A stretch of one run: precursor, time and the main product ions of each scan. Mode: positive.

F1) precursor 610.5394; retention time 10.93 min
MZ: 283.263 253.216 610.540 255.231 281.246 284.265 309.278 227.199 254.220 256.235 282.251 311.293 228.202 257.238
Relative intensity: 999 980 450 436 396 214 201 201 159 101 84 81 56 30

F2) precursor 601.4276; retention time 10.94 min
MZ: 601.427 599.449 189.052 255.233 295.096 215.107 135.044 270.252 256.113
Relative intensity: 999 78 72 58 40 38 35 34 32

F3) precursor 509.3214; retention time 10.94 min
MZ: 509.325 133.083
Relative intensity: 999 440

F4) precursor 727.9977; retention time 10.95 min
MZ: 133.085 177.112 166.089 144.076 188.101 221.139 377.212 333.188 210.114 419.223 232.130 727.994 134.089 311.293 199.120 254.141 455.325 243.119 331.172 358.269 155.097 117.089 312.291 441.321 657.366
Relative intensity: 999 702 484 480 474 326 301 252 236 220 210 189 157 153 151 144 134 130 127 116 113 110 110 107 102

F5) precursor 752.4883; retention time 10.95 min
MZ: 752.489 421.238 144.077 749.527 133.085 166.090 377.214 750.529 177.111 748.525 221.138 333.186 184.072 188.102
Relative intensity: 999 59 57 54 48 41 40 34 34 26 23 18 17 17

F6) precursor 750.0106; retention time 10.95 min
MZ: 747.523 177.111 166.089 133.086 144.077 188.102 333.190 377.217 421.240 221.137 399.272 471.328 708.964
Relative intensity: 999 119 114 82 59 59 51 49 49 44 42 37 36

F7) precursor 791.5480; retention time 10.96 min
MZ: 791.549 789.531 708.463 311.298 708.971 312.299 184.073
Relative intensity: 999 225 112 70 64 56 47

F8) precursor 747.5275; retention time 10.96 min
MZ: 747.522 745.511 133.084 184.074 312.297 188.100 311.297 166.088 177.111 708.462
Relative intensity: 999 57 22 22 21 20 20 20 18 16

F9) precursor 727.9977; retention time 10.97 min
MZ: 177.111 133.086 311.294 144.075 166.088 221.138 333.190 701.389 312.293 188.102 178.116 377.212 134.088 469.354 210.116 385.361 131.070 457.311 557.399 375.192 419.225 463.254 728.007
Relative intensity: 999 991 937 672 607 413 403 390 298 266 248 245 242 213 197 195 194 189 166 165 165 162 162

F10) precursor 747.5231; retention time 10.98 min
MZ: 747.522 745.505 312.293 311.297 133.086 708.463 177.110 184.074
Relative intensity: 999 41 26 24 23 14 13 13

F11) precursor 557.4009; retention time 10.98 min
MZ: 557.400 555.419 283.258
Relative intensity: 999 115 35

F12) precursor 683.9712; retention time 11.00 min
MZ: 283.262 311.294 144.077 133.086 177.112 325.273 166.089 221.136 284.265 312.294 377.212 188.103 297.242 419.220 323.257 333.187 210.115 341.342 421.238 117.091 232.130 378.217 334.191 595.322 485.346
Relative intensity: 999 724 589 556 491 484 365 259 257 244 243 235 193 192 170 122 119 117 111 111 108 87 86 86 85

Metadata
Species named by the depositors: Homo sapiens
Instrument: maXis
Health: no asthma
Material: child mattress dust
Title: Mattress Dust
